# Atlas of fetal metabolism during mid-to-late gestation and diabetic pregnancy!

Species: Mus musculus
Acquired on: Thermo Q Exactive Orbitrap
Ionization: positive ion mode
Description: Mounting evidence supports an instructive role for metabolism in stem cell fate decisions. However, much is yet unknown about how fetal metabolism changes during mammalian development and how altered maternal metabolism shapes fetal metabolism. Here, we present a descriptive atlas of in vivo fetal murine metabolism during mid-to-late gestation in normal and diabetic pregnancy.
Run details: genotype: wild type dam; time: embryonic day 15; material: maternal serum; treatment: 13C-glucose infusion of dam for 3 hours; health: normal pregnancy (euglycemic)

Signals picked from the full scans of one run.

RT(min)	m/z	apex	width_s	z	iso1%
8.00	176.1269	1.1e5	34	-	-
8.00	164.0913	7.3e4	49	-	-
8.00	283.2812	4.9e4	112	-	-
8.00	177.0804	4.1e4	25	-	-
8.05	346.0084	3.2e5	22	-	-
8.05	371.0740	1.5e5	40	-	-
8.05	168.0432	1.3e5	21	-	-
8.05	113.0709	1.3e5	28	-	-
8.05	363.0341	7.2e4	22	-	-
8.05	468.1921	5.3e4	15	-	-
8.05	497.0549	4.9e4	19	-	-
8.05	383.2160	4.0e4	43	-	-
8.10	176.1296	1.3e5	12	-	-
8.10	238.0916	6.2e4	34	-	-
8.10	162.0861	5.6e4	28	-	-
8.10	161.0916	4.9e4	28	-	-
8.10	148.0963	2.8e4	34	-	-
8.15	176.0550	3.4e5	28	-	-
8.15	334.0813	1.9e5	47	-	-
8.15	669.0682	8.1e4	22	-	-
8.15	212.1036	7.1e4	50	-	-
8.15	88.1124	5.0e4	15	-	-
8.15	158.0443	4.5e4	19	-	-
8.15	228.1224	4.0e4	37	-	-
8.15	160.0964	3.5e4	37	-	-
8.15	179.0633	3.0e4	40	-	-
8.15	164.0664	2.5e4	15	-	-
8.20	354.0105	3.5e5	22	-	-
8.20	356.0089	1.4e5	25	-	-
8.20	176.0420	8.7e4	31	-	-
8.20	212.0148	8.6e4	28	-	-
8.20	136.0212	8.3e4	436	-	-
8.20	145.0492	7.7e4	25	-	-
8.20	106.0864	5.4e4	34	-	-
8.20	671.0662	5.3e4	25	-	-
8.20	132.0370	4.4e4	21	-	-
8.20	286.1020	4.3e4	15	-	-
8.20	245.1124	4.1e4	19	-	-
8.20	310.0206	3.5e4	16	-	-
8.20	270.0996	3.4e4	12	-	-
8.26	173.0206	2.1e5	21	-	-
8.26	241.1537	6.4e4	128	-	-
8.26	134.0808	5.2e4	37	-	-
8.26	235.1029	4.9e4	19	-	-
8.26	315.0927	4.8e4	28	-	-
8.26	281.1350	4.2e4	16	-	-
8.26	132.0816	3.7e4	28	-	-
8.26	132.1176	3.5e4	22	-	-
8.26	224.1850	2.7e4	22	-	-
8.26	180.1588	2.6e4	28	-	-
8.31	279.1281	1.8e5	22	-	-
8.31	504.1841	8.7e4	31	-	-
8.31	235.1885	8.5e4	25	-	-
8.31	235.1305	8.5e4	28	-	-
8.31	280.1318	7.7e4	19	-	-
8.31	360.1488	6.5e4	37	-	-
8.31	235.0821	6.1e4	19	-	-
8.31	234.9935	5.8e4	22	-	-
8.31	429.9782	4.8e4	47	-	-
8.31	262.0370	4.5e4	19	-	-
8.31	212.0800	3.5e4	37	-	-
8.31	327.0067	3.0e4	28	-	-
8.31	549.1502	2.9e4	16	-	-
8.31	191.1022	1.9e4	22	-	-
8.36	205.0813	1.9e5	22	1	16
8.36	351.0106	1.8e5	19	-	-
8.36	146.0266	1.3e5	28	-	-
8.36	151.0895	1.0e5	41	-	-
8.36	212.0836	9.5e4	34	-	-
8.36	212.1050	8.6e4	79	-	-
8.36	236.0890	6.6e4	31	-	-
8.36	664.0744	5.5e4	25	-	-
8.36	651.1067	4.5e4	28	-	-
8.36	332.1553	4.0e4	12	-	-
8.36	306.1476	3.9e4	16	-	-
8.36	132.0713	3.0e4	12	-	-
8.36	541.0806	2.9e4	16	-	-
8.36	144.9818	2.9e4	43	-	-
8.36	101.0711	2.8e4	25	-	-
8.36	680.0510	2.6e4	16	-	-
8.41	126.1024	3.2e5	28	1	7
8.41	305.1443	9.8e4	19	-	-
8.41	256.1644	9.7e4	194	-	-
8.41	326.1256	7.8e4	22	-	-
8.41	234.9975	6.4e4	31	-	-
8.41	523.0701	4.7e4	34	-	-
8.41	663.0752	4.2e4	19	-	-
8.41	147.0700	3.9e4	34	-	-
8.41	555.0892	3.5e4	19	-	-
8.41	212.1080	3.5e4	31	-	-
8.41	472.0080	2.8e4	37	-	-
8.41	147.0809	2.8e4	25	-	-
8.46	176.0662	2.2e5	25	1	22
8.46	191.0657	7.0e4	22	-	-
8.46	231.0968	6.5e4	19	-	-
8.46	109.0761	5.1e4	22	-	-
8.46	215.0936	5.1e4	97	-	-
8.46	212.0427	4.5e4	16	-	-
8.46	147.0304	3.4e4	28	-	-
8.46	309.0935	3.2e4	28	-	-
8.46	147.0712	2.9e4	19	-	-
8.46	166.1434	2.2e4	16	-	-
8.52	449.0698	1.2e5	19	1	42
8.52	175.0822	1.2e5	25	-	-
8.52	212.0860	7.9e4	19	-	-
8.52	255.0635	4.1e4	13	-	-
8.52	434.0949	3.8e4	13	-	-
8.52	147.0821	3.6e4	28	-	-
8.52	685.1990	3.3e4	16	-	-
8.52	455.0742	3.3e4	16	-	-
8.52	263.0125	2.8e4	16	-	-
8.52	84.0448	2.6e4	31	-	-
8.52	374.1931	2.0e4	13	-	-
8.57	331.0520	2.4e5	28	-	-
8.57	212.0842	9.5e4	50	-	-
8.57	433.0923	7.6e4	19	-	-
8.57	323.1801	6.1e4	19	-	-
8.57	240.1417	4.7e4	121	-	-
8.57	147.0579	4.4e4	35	-	-
8.57	235.0554	3.6e4	31	-	-
8.57	212.1160	3.1e4	13	-	-
8.57	257.0736	2.8e4	19	-	-
8.57	337.1520	2.5e4	16	-	-
8.62	377.1443	2.0e5	16	-	-
8.62	234.0764	1.9e5	22	-	-
8.62	371.1855	1.5e5	31	-	-
8.62	231.0604	5.6e4	12	-	-
8.62	376.1423	5.5e4	19	-	-
8.62	310.1681	4.4e4	22	-	-
8.62	669.2215	3.8e4	25	-	-
8.62	146.0809	2.1e4	31	-	-
8.62	78.7688	1.9e4	19	-	-
8.68	400.1436	2.1e5	16	-	-
8.68	263.0864	1.6e5	31	-	-
8.68	122.0269	1.3e5	118	-	-
8.68	262.1024	8.4e4	19	-	-
8.68	122.0811	5.2e4	88	-	-
8.68	124.0967	2.5e4	25	-	-
8.72	276.1547	2.5e5	16	-	-
8.72	142.0261	2.1e5	22	-	-
8.72	223.0916	5.6e4	32	-	-
8.72	103.0616	4.3e4	35	-	-
8.83	292.9690	3.4e5	32	-	-
8.83	223.0740	2.8e5	19	-	-
8.83	293.0646	2.2e5	19	-	-
8.83	176.9610	8.5e4	44	-	-
8.83	415.0414	5.0e4	44	-	-
8.83	822.9791	4.1e4	31	-	-
8.83	820.3900	3.9e4	22	-	-
8.89	416.8590	2.8e5	19	-	-
8.89	433.8855	2.4e5	19	-	-
8.89	414.8828	2.2e5	25	-	-
8.89	102.0543	1.7e5	35	-	-
8.89	438.8408	1.3e5	22	-	-
8.89	196.9605	1.2e5	13	-	-
8.89	293.1287	1.1e5	28	-	-
8.89	777.3412	9.6e4	28	-	-
8.89	307.1127	9.2e4	28	-	-
8.89	531.8619	8.6e4	16	-	-
8.89	98.9844	8.3e4	16	-	-
8.89	514.8353	6.4e4	19	-	-
8.89	626.8126	5.9e4	16	-	-
8.89	430.8602	5.7e4	22	-	-
8.89	756.3258	5.5e4	25	-	-
8.89	513.0187	4.9e4	41	-	-
8.89	293.1874	3.6e4	19	-	-
8.89	294.1221	3.0e4	22	-	-
8.94	293.0473	3.2e5	22	-	-
8.94	526.9968	3.1e5	35	1	12
8.94	336.8922	1.1e5	28	-	-
8.94	293.0696	9.9e4	38	-	-
8.94	353.9191	9.6e4	31	-	-
8.94	756.3914	8.0e4	22	-	-
8.94	528.8368	8.0e4	22	-	-
8.94	218.9423	6.5e4	19	-	-
8.94	400.8993	5.0e4	13	-	-
8.94	193.9876	3.3e4	41	-	-
8.94	90.0917	3.1e4	54	-	-
8.94	102.0915	2.8e4	57	-	-
8.99	624.9733	9.7e4	28	-	-
8.99	256.9271	9.6e4	35	-	-
8.99	799.7570	5.7e4	25	-	-
9.04	74.0969	1.3e5	25	-	-
9.04	146.0444	1.2e5	22	-	-
9.04	280.0482	8.2e4	22	-	-
9.04	198.0755	6.2e4	19	-	-
9.04	365.1539	3.5e4	13	-	-
9.10	214.0316	1.1e5	22	-	-
9.10	608.9958	7.9e4	35	-	-
9.10	131.1176	5.5e4	22	-	-
9.10	294.2370	4.7e4	25	-	-
9.10	338.9002	3.2e4	28	-	-
9.10	530.0339	3.0e4	25	-	-
9.15	823.0373	9.9e4	25	-	-
9.15	358.8750	5.3e4	35	-	-
9.15	353.1325	4.8e4	22	-	-
9.20	511.0194	3.6e5	44	1	23
9.20	728.9535	5.2e4	41	-	-
9.20	278.9093	4.4e4	41	-	-
9.20	169.1219	2.8e4	35	-	-
9.20	212.1080	2.7e4	22	-	-
9.25	309.1645	3.7e5	22	1	28
9.25	343.1905	1.3e5	19	-	-
9.25	414.0446	1.1e5	50	-	-
9.25	104.1182	8.2e4	40	-	-
9.25	104.0943	6.8e4	16	-	-
9.25	744.9314	6.4e4	22	-	-
9.25	212.1790	5.7e4	22	-	-
9.25	340.1808	5.4e4	19	-	-
9.25	104.1028	4.6e4	16	-	-
9.25	205.1542	3.9e4	19	-	-
9.25	312.1738	3.7e4	13	-	-
9.25	666.9280	3.7e4	22	-	-
9.25	650.9511	3.5e4	38	-	-
9.25	198.9429	3.3e4	19	-	-
9.25	301.1688	3.2e4	19	-	-
9.25	144.0651	2.5e4	22	-	-
9.25	237.1955	2.3e4	22	-	-
9.30	295.1488	1.2e5	28	1	28
9.30	315.1845	8.2e4	22	-	-
9.30	240.9245	4.8e4	41	-	-
9.30	315.1565	4.4e4	25	-	-
9.30	729.0917	3.0e4	22	-	-
9.30	148.0964	2.3e4	19	-	-
9.36	104.1348	1.4e5	13	-	-
9.36	104.0788	1.4e5	25	-	-
9.36	291.1290	9.7e4	19	-	-
9.36	104.1108	7.4e4	16	-	-
9.36	205.1178	6.9e4	19	-	-
9.36	727.1015	4.9e4	25	-	-
9.36	104.1101	4.3e4	19	-	-
9.36	292.1327	3.9e4	13	-	-
9.36	451.0013	3.8e4	19	-	-
9.36	570.9850	3.1e4	13	-	-
9.36	432.0578	3.1e4	35	-	-
9.36	533.0009	3.0e4	13	-	-
9.36	157.0797	2.7e4	16	-	-
9.36	224.1850	2.4e4	28	-	-
9.41	104.1194	1.2e5	13	-	-
9.41	435.0243	9.3e4	19	-	-
9.41	337.0480	7.0e4	19	-	-
9.41	318.1756	6.1e4	16	-	-
9.41	142.9477	6.0e4	25	-	-
9.41	104.1002	3.7e4	13	-	-
9.41	415.0303	3.4e4	35	-	-
9.41	629.1242	2.6e4	13	-	-
9.46	434.9898	7.9e4	19	-	-
9.51	265.1109	2.3e5	34	-	-
9.51	273.1470	1.3e5	12	-	-
9.51	212.0614	1.0e5	98	-	-
9.56	607.1535	2.0e5	15	-	-
9.56	88.0382	1.2e5	12	-	-
9.56	899.2462	1.1e5	28	-	-
9.56	201.9832	7.3e4	25	-	-
9.56	250.0376	5.9e4	22	-	-
9.61	354.0390	2.2e5	22	-	-
9.61	623.1337	2.2e5	22	-	-
9.61	293.1863	1.9e5	22	-	-
9.61	346.0087	1.5e5	28	-	-
9.61	629.1024	1.2e5	19	-	-
9.61	337.0139	1.1e5	15	-	-
9.61	102.0509	9.3e4	19	-	-
9.61	378.0394	7.4e4	12	-	-
9.61	447.9888	5.6e4	28	-	-
9.61	154.0439	4.0e4	53	-	-
9.61	74.0604	3.4e4	37	-	-
9.66	247.0916	2.9e5	25	-	-
9.66	132.0615	2.0e5	22	-	-
9.66	146.0435	1.6e5	22	-	-
9.66	722.0685	1.6e5	28	-	-
9.66	429.9783	1.6e5	28	-	-
9.66	114.0550	1.2e5	22	-	-
9.66	73.5244	1.2e5	22	-	-
9.72	304.1599	3.2e5	19	-	-
9.72	350.0140	1.0e5	22	-	-
9.72	315.1406	8.6e4	25	-	-
9.72	314.9293	8.5e4	25	-	-
9.72	293.4968	8.2e4	22	-	-
9.72	86.0596	5.4e4	25	-	-
9.72	186.1484	4.1e4	101	-	-
9.77	276.1549	3.6e5	19	-	-
9.77	212.1265	8.1e4	35	-	-
9.77	292.8801	7.0e4	13	-	-
9.77	124.0967	3.6e4	857	-	-
9.82	315.0598	2.1e5	25	-	-
9.82	921.1944	1.4e5	35	-	-
9.82	877.2776	1.2e5	29	-	-
9.82	212.0841	1.0e5	69	-	-
9.82	204.1470	7.8e4	16	-	-
9.82	207.1586	4.1e4	231	-	-
9.88	371.0743	1.1e5	44	-	-
9.88	147.1123	1.0e5	32	-	-
9.88	901.2354	5.8e4	16	-	-
9.88	188.1277	3.1e4	128	-	-
9.93	315.0177	1.2e5	54	-	-
9.93	203.0731	4.1e4	13	-	-
9.99	607.1705	2.3e5	25	1	19
9.99	314.9313	1.1e5	22	-	-
9.99	315.1354	1.1e5	35	-	-
9.99	309.1652	9.1e4	25	-	-
9.99	315.1561	5.8e4	16	-	-
9.99	212.1045	5.2e4	32	-	-
9.99	78.7690	3.0e4	19	-	-
10.04	330.1682	4.4e4	57	-	-
10.04	144.0652	3.5e4	44	-	-
10.09	629.1503	1.1e5	22	-	-
10.09	613.1569	1.0e5	12	1	38
10.09	505.1875	8.0e4	44	-	-
10.09	315.2218	4.4e4	16	-	-
10.09	238.0371	4.0e4	13	-	-
10.09	313.1746	3.9e4	60	-	-
10.09	609.1448	2.6e4	16	-	-
10.09	203.1829	2.5e4	25	-	-
10.09	462.1448	2.3e4	25	-	-
10.14	315.1419	1.0e5	22	-	-
10.14	526.1661	5.6e4	22	-	-
10.14	337.0607	4.7e4	13	-	-
10.14	194.0656	4.4e4	22	-	-
10.14	237.1956	3.2e4	47	-	-
10.14	86.0604	2.7e4	57	-	-
10.14	159.0761	2.6e4	41	-	-
10.14	177.0388	2.6e4	16	-	-
10.20	367.1334	1.1e5	16	-	-
10.20	212.1295	6.9e4	38	-	-
10.25	435.0278	6.4e4	28	-	-
10.25	240.1416	3.5e4	90	-	-
10.25	370.0964	2.8e4	13	-	-
10.30	523.0839	9.9e4	16	-	-
10.30	638.0766	2.9e4	13	-	-
10.30	164.0914	2.2e4	38	-	-
10.30	173.0918	1.8e4	361	-	-
10.36	363.0139	1.7e5	16	-	-
10.36	230.9944	1.4e5	16	-	-
10.36	593.0014	1.1e5	16	-	-
10.36	478.0079	9.2e4	16	-	-
10.36	707.9948	7.5e4	13	-	-
10.36	250.0166	6.5e4	19	-	-
10.36	937.9823	6.2e4	10	-	-
10.36	597.9569	5.7e4	16	-	-
10.36	482.9632	5.3e4	19	-	-
10.36	449.0749	4.5e4	32	-	-
10.36	712.9505	4.4e4	13	-	-
10.36	212.0588	4.3e4	22	-	-
10.36	460.9909	4.2e4	13	-	-
10.36	429.0103	4.2e4	28	-	-
10.36	254.9717	2.7e4	16	-	-
10.36	388.0452	2.5e4	28	-	-
10.36	625.9125	2.4e4	19	-	-
10.36	939.9809	2.1e4	19	-	-
10.36	120.9565	2.1e4	19	-	-
10.36	413.0327	1.9e4	22	-	-
10.36	602.9112	1.9e4	13	-	-
10.36	758.0244	1.6e4	16	-	-
10.41	252.9763	2.8e5	22	-	-
10.41	137.9828	2.6e5	22	-	-
10.41	367.9695	9.2e4	19	-	-
10.41	371.0189	7.2e4	32	-	-
10.41	235.9499	6.9e4	22	-	-
10.41	469.0330	4.0e4	22	-	-
10.41	153.9567	3.9e4	25	-	-
10.41	256.9272	3.0e4	19	-	-
10.41	306.0253	2.8e4	22	-	-
10.41	268.9495	2.7e4	25	-	-
10.41	372.9253	2.5e4	16	-	-
10.41	206.0662	2.3e4	377	-	-
10.41	179.0093	2.3e4	22	-	-
10.41	146.9800	1.5e4	38	-	-
10.46	142.9382	8.9e4	25	-	-
10.46	257.9314	8.7e4	22	-	-
10.46	192.0497	6.6e4	19	-	-
10.46	193.9875	6.3e4	28	-	-
10.46	205.1291	5.8e4	19	-	-
10.46	158.9121	2.6e4	25	-	-
10.46	452.0060	1.9e4	22	-	-
10.46	465.9463	1.6e4	13	-	-
10.46	273.9061	1.6e4	16	-	-
10.46	290.2677	1.4e4	31	-	-
10.46	223.0957	1.3e4	38	-	-
10.46	172.0963	1.3e4	86	-	-
10.46	106.0864	1.3e4	31	-	-
10.46	217.9874	1.2e4	16	-	-
10.46	248.1694	1.2e4	51	-	-
10.51	176.9610	1.0e5	35	-	-
10.51	164.1277	6.5e4	28	-	-
10.51	240.9049	2.7e4	22	-	-
10.51	262.8873	2.4e4	25	-	-
10.51	212.0860	2.1e4	25	-	-
10.51	174.1121	1.7e4	54	-	-
10.57	175.1436	4.9e4	25	-	-
10.57	198.9430	4.6e4	25	-	-
10.57	171.1374	1.7e4	44	-	-
10.57	354.0252	1.3e4	28	-	-
10.57	166.1070	1.2e4	75	-	-
10.57	192.1591	1.0e4	73	-	-
10.57	274.2729	8.5e3	52	-	-
10.62	194.0372	1.2e5	16	-	-
10.62	175.0233	7.5e4	16	-	-
10.62	445.0022	3.2e4	16	-	-
10.62	210.0939	3.1e4	13	-	-
10.62	180.0862	3.1e4	112	-	-
